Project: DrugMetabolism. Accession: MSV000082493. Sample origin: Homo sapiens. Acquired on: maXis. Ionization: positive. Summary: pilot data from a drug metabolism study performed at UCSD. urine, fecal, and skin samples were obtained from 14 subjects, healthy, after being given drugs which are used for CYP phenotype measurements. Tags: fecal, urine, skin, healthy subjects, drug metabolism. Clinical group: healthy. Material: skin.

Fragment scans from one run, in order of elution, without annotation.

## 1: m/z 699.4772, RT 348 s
81.026, 1 / 87.038, 1 / 89.055, 1 / 117.087, 2 / 133.085, 2 / 175.134, 1 / 177.111, 1 / 186.125, 2 / 215.143, 2 / 222.140, 1 / 244.163, 1 / 273.181, 1 / 331.232, 1 / 389.261, 1 / 445.312, 1 / 487.354, 1 / 505.337, 1 / 529.355, 1 / 563.371, 1 / 619.400, 1 / 621.418, 1 / 679.472, 1 / 687.481, 1 / 695.442, 1 / 696.424, 7 / 696.925, 6 / 696.995, 2 / 697.421, 3 / 697.498, 4 / 699.476, 100

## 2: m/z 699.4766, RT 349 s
87.043, 1 / 89.057, 2 / 99.078, 1 / 117.087, 1 / 133.085, 2 / 143.103, 1 / 144.104, 1 / 175.131, 1 / 177.112, 2 / 186.120, 2 / 215.143, 1 / 244.167, 1 / 273.185, 1 / 302.205, 1 / 314.246, 1 / 331.201, 1 / 389.269, 1 / 447.285, 1 / 503.316, 1 / 505.331, 1 / 621.415, 1 / 679.475, 1 / 688.492, 1 / 695.443, 1 / 696.419, 6 / 696.492, 1 / 696.927, 6 / 697.000, 4 / 697.433, 2 / 697.498, 3 / 697.930, 1 / 699.476, 100

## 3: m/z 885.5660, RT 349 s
133.085, 1 / 177.109, 1 / 239.151, 1 / 279.179, 1 / 367.106, 1 / 383.280, 1 / 401.288, 1 / 411.139, 2 / 441.371, 10 / 442.373, 3 / 445.325, 1 / 455.162, 1 / 471.320, 1 / 489.340, 2 / 490.351, 1 / 499.189, 1 / 507.265, 1 / 515.354, 1 / 533.364, 4 / 534.370, 1 / 551.291, 1 / 569.315, 1 / 577.394, 1 / 578.395, 1 / 595.315, 1 / 596.330, 1 / 864.582, 2 / 865.577, 1 / 866.600, 1 / 881.599, 1 / 882.099, 1 / 882.598, 1 / 883.578, 13 / 883.697, 1 / 885.566, 100

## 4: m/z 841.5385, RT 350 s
133.083, 1 / 141.164, 1 / 175.131, 1 / 195.153, 1 / 218.103, 1 / 287.147, 1 / 323.090, 2 / 357.261, 1 / 367.111, 2 / 368.116, 1 / 375.197, 1 / 401.282, 1 / 411.140, 3 / 419.216, 1 / 427.298, 1 / 441.374, 1 / 445.312, 2 / 446.318, 1 / 455.151, 1 / 471.329, 1 / 489.340, 6 / 490.334, 1 / 507.272, 1 / 515.343, 1 / 533.372, 4 / 534.369, 1 / 551.292, 2 / 569.307, 1 / 595.319, 2 / 820.578, 1 / 821.555, 1 / 837.583, 1 / 838.585, 1 / 839.549, 19 / 841.541, 100

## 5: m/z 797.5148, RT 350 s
85.097, 1 / 89.056, 2 / 108.083, 1 / 117.089, 2 / 133.083, 2 / 141.157, 1 / 147.104, 1 / 175.130, 1 / 177.108, 1 / 313.310, 1 / 349.175, 1 / 367.115, 2 / 368.090, 1 / 383.274, 1 / 401.291, 2 / 411.137, 4 / 412.139, 1 / 437.245, 1 / 445.311, 4 / 489.341, 6 / 490.343, 1 / 533.361, 1 / 551.310, 1 / 552.302, 1 / 776.552, 1 / 777.543, 1 / 780.556, 1 / 793.553, 2 / 794.504, 1 / 795.527, 30 / 797.516, 100

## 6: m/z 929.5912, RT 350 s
323.095, 1 / 337.117, 1 / 357.259, 1 / 367.114, 1 / 437.221, 1 / 471.324, 1 / 489.342, 1 / 515.355, 1 / 533.369, 2 / 577.391, 3 / 589.476, 1 / 595.319, 1 / 607.490, 1 / 621.424, 1 / 908.604, 2 / 909.620, 1 / 910.626, 1 / 926.573, 1 / 927.598, 4 / 929.593, 100

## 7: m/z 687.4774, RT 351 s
81.027, 29 / 99.077, 34 / 101.092, 19 / 115.072, 55 / 117.087, 59 / 156.093, 20 / 157.101, 42 / 157.120, 15 / 175.133, 51 / 185.115, 91 / 186.124, 100 / 214.137, 57 / 215.145, 95 / 231.161, 14 / 233.177, 26 / 243.159, 35 / 244.165, 44 / 272.180, 22 / 273.188, 40 / 302.209, 31 / 313.195, 19 / 331.217, 14 / 387.235, 29 / 389.257, 36 / 445.282, 22 / 447.295, 40 / 503.319, 18 / 505.338, 29 / 506.340, 13 / 563.380, 33 / 621.418, 32 / 679.461, 17 / 684.456, 20 / 684.958, 29 / 685.449, 22 / 687.482, 57

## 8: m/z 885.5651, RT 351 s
177.106, 1 / 227.213, 1 / 323.086, 1 / 331.169, 1 / 357.265, 1 / 367.113, 1 / 383.276, 1 / 401.287, 1 / 411.137, 2 / 427.302, 2 / 441.370, 1 / 445.310, 1 / 455.166, 1 / 471.337, 1 / 489.339, 3 / 490.354, 1 / 515.350, 1 / 533.364, 5 / 534.369, 2 / 551.296, 1 / 577.394, 2 / 595.316, 2 / 596.317, 1 / 613.346, 1 / 639.349, 1 / 840.552, 1 / 864.588, 1 / 865.580, 1 / 881.634, 1 / 882.577, 1 / 883.577, 8 / 885.566, 100

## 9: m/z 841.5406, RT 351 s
117.089, 1 / 133.083, 1 / 177.110, 1 / 323.085, 1 / 357.267, 1 / 367.114, 3 / 383.281, 1 / 401.287, 1 / 402.296, 1 / 411.140, 2 / 427.304, 3 / 428.302, 1 / 445.317, 2 / 446.318, 1 / 455.168, 1 / 471.329, 2 / 478.294, 1 / 489.342, 5 / 490.344, 2 / 507.270, 1 / 515.357, 1 / 533.368, 4 / 534.369, 1 / 551.290, 2 / 569.304, 1 / 577.394, 1 / 595.321, 1 / 820.560, 2 / 821.556, 1 / 821.591, 1 / 837.561, 2 / 838.072, 1 / 838.594, 1 / 839.078, 1 / 839.550, 17 / 841.541, 100

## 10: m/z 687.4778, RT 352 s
81.026, 22 / 89.056, 14 / 99.076, 20 / 115.073, 57 / 117.089, 44 / 133.081, 14 / 141.164, 15 / 157.102, 40 / 175.132, 71 / 177.117, 13 / 185.115, 68 / 186.122, 57 / 214.136, 49 / 215.145, 30 / 233.176, 26 / 243.157, 27 / 244.164, 24 / 273.185, 26 / 301.203, 16 / 302.211, 13 / 331.208, 15 / 387.236, 25 / 389.251, 25 / 445.276, 25 / 447.291, 32 / 503.315, 14 / 505.337, 22 / 563.376, 17 / 621.418, 19 / 677.442, 15 / 679.457, 23 / 684.453, 98 / 684.955, 84 / 685.463, 54 / 685.957, 27 / 687.480, 100

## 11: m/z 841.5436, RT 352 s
89.056, 1 / 157.122, 1 / 175.133, 1 / 177.113, 1 / 323.092, 1 / 327.199, 1 / 331.173, 1 / 339.251, 1 / 357.264, 1 / 367.114, 3 / 383.275, 1 / 393.202, 1 / 401.287, 1 / 411.138, 2 / 427.304, 2 / 439.361, 1 / 445.315, 3 / 446.318, 1 / 455.160, 1 / 471.329, 1 / 489.341, 5 / 490.342, 1 / 507.273, 1 / 533.366, 2 / 534.364, 1 / 551.298, 1 / 577.395, 1 / 820.570, 1 / 821.564, 1 / 837.572, 1 / 838.076, 1 / 838.609, 1 / 839.553, 14 / 841.540, 100

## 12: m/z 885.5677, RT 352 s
133.084, 1 / 149.052, 1 / 279.057, 1 / 323.085, 1 / 357.262, 1 / 367.111, 2 / 383.279, 1 / 401.289, 2 / 411.137, 2 / 427.302, 1 / 428.314, 1 / 439.357, 2 / 440.361, 1 / 441.385, 1 / 442.375, 1 / 443.385, 1 / 445.313, 3 / 455.166, 1 / 471.336, 1 / 489.340, 4 / 533.365, 3 / 534.369, 1 / 551.289, 1 / 552.296, 1 / 559.381, 1 / 577.393, 1 / 595.328, 1 / 621.417, 1 / 639.337, 1 / 864.628, 1 / 881.599, 1 / 881.640, 1 / 882.573, 1 / 883.517, 1 / 883.580, 6 / 885.566, 100

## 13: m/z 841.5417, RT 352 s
89.057, 1 / 115.073, 1 / 117.088, 1 / 221.134, 1 / 243.121, 1 / 279.063, 1 / 291.209, 1 / 323.089, 1 / 327.321, 1 / 357.257, 1 / 367.111, 2 / 383.273, 1 / 393.199, 1 / 401.290, 1 / 411.139, 2 / 427.306, 1 / 445.314, 4 / 455.168, 1 / 471.331, 1 / 489.342, 4 / 490.348, 1 / 507.268, 1 / 533.370, 3 / 534.371, 1 / 551.297, 1 / 595.325, 1 / 820.565, 1 / 821.589, 1 / 837.527, 1 / 838.575, 1 / 839.550, 12 / 841.542, 100

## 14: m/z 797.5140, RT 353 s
87.041, 1 / 89.058, 1 / 117.089, 1 / 133.082, 2 / 157.120, 1 / 175.131, 1 / 184.075, 1 / 221.131, 1 / 287.144, 1 / 313.234, 1 / 323.081, 1 / 357.261, 1 / 367.112, 4 / 383.264, 1 / 393.203, 1 / 401.290, 2 / 411.145, 2 / 412.144, 1 / 427.308, 1 / 437.223, 1 / 445.315, 6 / 446.315, 1 / 471.324, 1 / 489.340, 6 / 490.342, 1 / 507.266, 1 / 525.282, 1 / 551.297, 1 / 569.304, 1 / 776.537, 2 / 777.524, 1 / 793.532, 1 / 793.571, 1 / 794.534, 1 / 795.528, 22 / 797.514, 100

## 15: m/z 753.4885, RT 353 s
133.085, 4 / 177.111, 1 / 280.179, 1 / 313.240, 1 / 323.084, 2 / 339.249, 1 / 367.113, 4 / 383.279, 1 / 393.210, 1 / 401.287, 4 / 402.289, 1 / 439.364, 1 / 445.314, 5 / 489.339, 1 / 507.266, 1 / 749.495, 1 / 750.009, 1 / 750.500, 2 / 751.019, 1 / 751.500, 37 / 753.488, 100

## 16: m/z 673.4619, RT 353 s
85.098, 22 / 87.039, 98 / 89.056, 24 / 108.083, 73 / 115.072, 56 / 117.088, 100 / 133.083, 40 / 137.106, 26 / 157.121, 38 / 166.122, 27 / 175.132, 92 / 177.115, 32 / 186.119, 22 / 200.117, 69 / 203.125, 51 / 204.156, 24 / 206.138, 44 / 221.136, 21 / 229.141, 83 / 233.178, 86 / 255.159, 19 / 258.166, 21 / 262.196, 27 / 273.187, 31 / 287.183, 33 / 291.219, 35 / 365.133, 19 / 475.292, 34 / 641.401, 23 / 663.416, 21 / 669.948, 30 / 670.456, 36 / 670.954, 34 / 671.446, 88 / 671.943, 50 / 673.455, 37

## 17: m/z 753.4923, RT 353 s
133.085, 1 / 177.112, 1 / 221.139, 1 / 279.061, 1 / 313.235, 1 / 323.089, 2 / 367.113, 3 / 383.271, 2 / 401.288, 3 / 402.290, 1 / 411.144, 1 / 443.333, 1 / 445.316, 6 / 446.318, 1 / 489.347, 1 / 507.267, 1 / 525.280, 1 / 750.507, 1 / 751.497, 32 / 751.627, 1 / 753.487, 100

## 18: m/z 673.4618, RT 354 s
79.063, 16 / 81.027, 25 / 85.097, 16 / 87.040, 78 / 89.056, 19 / 99.076, 30 / 101.090, 19 / 108.083, 51 / 115.074, 45 / 117.088, 57 / 133.082, 16 / 137.104, 14 / 171.099, 32 / 175.131, 51 / 177.108, 15 / 186.125, 27 / 200.121, 100 / 203.130, 32 / 204.151, 29 / 229.140, 55 / 233.176, 53 / 258.163, 29 / 261.193, 17 / 283.176, 14 / 287.186, 28 / 287.689, 18 / 291.218, 19 / 359.206, 16 / 413.295, 17 / 417.246, 18 / 575.507, 15 / 663.412, 18 / 670.466, 39 / 671.448, 66 / 671.501, 52 / 671.948, 40

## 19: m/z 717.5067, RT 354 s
81.026, 21 / 99.079, 22 / 115.073, 26 / 117.088, 88 / 157.102, 37 / 157.120, 24 / 175.133, 73 / 186.122, 100 / 206.137, 14 / 215.144, 96 / 233.174, 50 / 235.160, 11 / 244.165, 59 / 273.185, 47 / 291.215, 15 / 302.208, 33 / 302.711, 12 / 313.200, 14 / 331.224, 34 / 389.252, 25 / 429.279, 11 / 445.287, 13 / 447.294, 35 / 448.290, 12 / 505.335, 29 / 506.337, 16 / 563.378, 48 / 564.376, 20 / 619.408, 14 / 621.419, 33 / 679.454, 25 / 680.458, 12 / 714.473, 14 / 715.491, 19 / 715.533, 32 / 717.500, 22

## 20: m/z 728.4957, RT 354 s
85.097, 1 / 89.058, 3 / 115.072, 2 / 117.090, 3 / 133.083, 5 / 137.104, 2 / 155.083, 1 / 173.115, 1 / 175.130, 2 / 177.111, 1 / 186.121, 2 / 199.094, 2 / 215.145, 1 / 221.138, 2 / 233.174, 2 / 301.203, 1 / 302.205, 1 / 327.197, 1 / 337.110, 2 / 338.113, 1 / 389.245, 1 / 447.301, 1 / 503.297, 1 / 547.333, 1 / 718.012, 1 / 720.677, 1 / 724.479, 3 / 724.963, 8 / 725.454, 4 / 725.513, 2 / 725.551, 3 / 726.018, 5 / 726.407, 1 / 726.515, 3 / 728.496, 100

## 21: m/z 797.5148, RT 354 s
117.088, 1 / 131.066, 1 / 133.083, 1 / 177.110, 1 / 184.069, 1 / 233.181, 1 / 279.059, 1 / 313.297, 1 / 323.091, 1 / 357.257, 2 / 367.113, 3 / 368.112, 1 / 383.279, 1 / 401.287, 3 / 411.143, 1 / 412.140, 1 / 427.311, 1 / 445.313, 5 / 446.316, 1 / 481.257, 1 / 483.381, 1 / 489.340, 4 / 490.341, 1 / 507.270, 2 / 533.369, 1 / 733.501, 1 / 776.536, 1 / 777.536, 1 / 793.548, 1 / 793.612, 1 / 794.558, 1 / 794.603, 1 / 795.525, 15 / 797.514, 100

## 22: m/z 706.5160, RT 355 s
87.040, 15 / 99.076, 22 / 101.092, 18 / 108.083, 52 / 115.073, 28 / 117.088, 88 / 137.104, 55 / 157.120, 24 / 159.135, 5 / 166.126, 39 / 175.131, 100 / 176.136, 10 / 195.148, 11 / 204.153, 59 / 224.170, 6 / 233.175, 96 / 234.178, 9 / 251.185, 9 / 262.196, 34 / 291.217, 45 / 291.717, 8 / 292.220, 5 / 309.231, 6 / 320.242, 8 / 349.261, 13 / 367.269, 13 / 401.288, 12 / 425.310, 15 / 483.358, 6 / 599.436, 7 / 687.481, 11 / 702.949, 9 / 703.455, 6 / 703.531, 12 / 704.447, 7 / 704.992, 7

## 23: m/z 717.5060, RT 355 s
81.027, 21 / 87.040, 15 / 99.078, 22 / 101.094, 16 / 115.073, 25 / 117.088, 73 / 157.104, 18 / 157.119, 18 / 175.131, 51 / 186.122, 100 / 206.139, 12 / 215.145, 78 / 233.175, 47 / 235.160, 14 / 244.166, 65 / 273.187, 52 / 291.214, 13 / 302.208, 34 / 302.713, 16 / 313.197, 21 / 331.211, 20 / 371.240, 11 / 389.251, 46 / 390.255, 17 / 447.293, 49 / 448.298, 14 / 503.316, 10 / 505.334, 39 / 506.342, 13 / 563.379, 32 / 564.383, 11 / 621.418, 35 / 622.425, 14 / 679.457, 29 / 715.469, 11 / 715.531, 17

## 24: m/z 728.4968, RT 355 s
85.097, 1 / 87.041, 1 / 89.055, 2 / 99.114, 1 / 117.088, 2 / 133.084, 1 / 157.103, 2 / 157.120, 1 / 175.132, 2 / 177.112, 1 / 185.189, 1 / 186.124, 2 / 215.143, 2 / 233.178, 1 / 244.165, 2 / 273.188, 1 / 273.240, 1 / 302.204, 1 / 302.709, 1 / 337.110, 3 / 338.105, 1 / 447.292, 1 / 563.379, 1 / 591.349, 1 / 679.452, 1 / 717.499, 1 / 718.504, 1 / 724.480, 1 / 724.969, 4 / 725.442, 2 / 725.478, 3 / 725.982, 2 / 726.020, 4 / 726.521, 3 / 728.497, 100

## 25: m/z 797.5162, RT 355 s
89.055, 1 / 117.087, 1 / 133.083, 1 / 175.132, 1 / 184.069, 1 / 225.260, 1 / 279.062, 1 / 287.143, 1 / 313.237, 1 / 323.085, 3 / 331.172, 1 / 339.253, 1 / 357.260, 1 / 367.114, 5 / 383.275, 2 / 401.286, 2 / 402.292, 1 / 411.141, 1 / 427.306, 1 / 437.227, 1 / 445.313, 7 / 446.321, 2 / 471.332, 1 / 483.385, 1 / 489.339, 4 / 490.344, 1 / 507.267, 1 / 525.275, 1 / 533.370, 1 / 551.299, 1 / 776.529, 1 / 793.564, 1 / 794.041, 1 / 794.590, 1 / 795.525, 13 / 797.515, 100

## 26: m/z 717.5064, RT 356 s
81.027, 16 / 99.077, 21 / 101.092, 18 / 115.073, 20 / 117.088, 66 / 157.101, 33 / 157.120, 20 / 175.132, 59 / 185.115, 15 / 186.123, 100 / 206.139, 17 / 214.138, 9 / 215.144, 79 / 233.174, 34 / 235.162, 13 / 244.165, 72 / 273.187, 58 / 291.217, 11 / 302.207, 34 / 313.201, 8 / 331.225, 24 / 331.731, 11 / 360.251, 8 / 371.241, 9 / 389.255, 31 / 445.275, 13 / 447.294, 31 / 503.318, 10 / 505.334, 40 / 506.339, 11 / 561.360, 11 / 563.379, 32 / 621.417, 28 / 679.461, 22 / 680.462, 11 / 715.531, 11

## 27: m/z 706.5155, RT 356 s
87.040, 15 / 99.077, 30 / 101.093, 15 / 108.083, 61 / 115.072, 33 / 117.088, 75 / 118.091, 10 / 137.105, 64 / 146.110, 9 / 157.121, 25 / 159.136, 8 / 166.127, 47 / 173.115, 7 / 175.132, 100 / 176.135, 12 / 195.148, 16 / 204.154, 52 / 233.175, 93 / 234.181, 10 / 251.187, 8 / 262.196, 35 / 291.218, 35 / 291.721, 9 / 309.227, 11 / 320.238, 9 / 349.259, 12 / 367.270, 14 / 401.293, 10 / 407.304, 7 / 425.312, 15 / 483.358, 7 / 541.394, 6 / 687.480, 8 / 702.957, 6 / 703.497, 6 / 703.537, 8

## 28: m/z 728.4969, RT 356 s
85.097, 1 / 89.054, 2 / 101.057, 1 / 117.088, 2 / 133.082, 1 / 141.161, 2 / 157.121, 1 / 175.131, 2 / 177.110, 1 / 185.194, 1 / 186.123, 2 / 215.145, 2 / 233.171, 1 / 244.166, 1 / 273.186, 2 / 273.240, 1 / 302.203, 1 / 331.232, 1 / 389.261, 1 / 415.243, 1 / 447.292, 1 / 563.372, 1 / 591.350, 1 / 621.418, 1 / 679.461, 1 / 717.501, 1 / 718.014, 1 / 724.467, 1 / 724.967, 2 / 725.414, 1 / 725.466, 2 / 725.508, 2 / 726.018, 2 / 726.458, 1 / 726.520, 2 / 728.498, 100

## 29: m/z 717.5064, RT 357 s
81.027, 22 / 87.040, 11 / 99.077, 22 / 101.093, 17 / 115.072, 28 / 117.088, 62 / 156.093, 10 / 157.102, 38 / 157.119, 22 / 175.132, 51 / 185.115, 29 / 186.123, 100 / 206.139, 13 / 214.136, 18 / 215.145, 74 / 233.175, 29 / 244.166, 73 / 273.187, 50 / 291.217, 12 / 302.208, 32 / 313.197, 10 / 331.221, 17 / 371.242, 9 / 387.235, 11 / 389.252, 36 / 390.256, 10 / 445.278, 9 / 447.294, 45 / 448.297, 12 / 505.335, 38 / 506.337, 9 / 563.377, 26 / 621.418, 26 / 622.425, 10 / 679.460, 24 / 680.463, 10

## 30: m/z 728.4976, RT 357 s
85.097, 1 / 89.056, 1 / 117.088, 3 / 133.084, 1 / 137.105, 1 / 141.160, 1 / 157.104, 1 / 175.131, 1 / 185.189, 1 / 186.124, 3 / 214.136, 1 / 215.145, 1 / 229.217, 1 / 233.174, 1 / 244.164, 2 / 273.179, 1 / 273.242, 1 / 275.089, 1 / 302.210, 1 / 360.750, 1 / 371.221, 1 / 389.254, 1 / 447.297, 1 / 505.334, 1 / 591.350, 1 / 717.513, 1 / 724.481, 1 / 724.971, 2 / 725.425, 1 / 725.460, 1 / 725.521, 1 / 726.018, 3 / 726.433, 1 / 726.471, 1 / 726.521, 2 / 728.498, 100
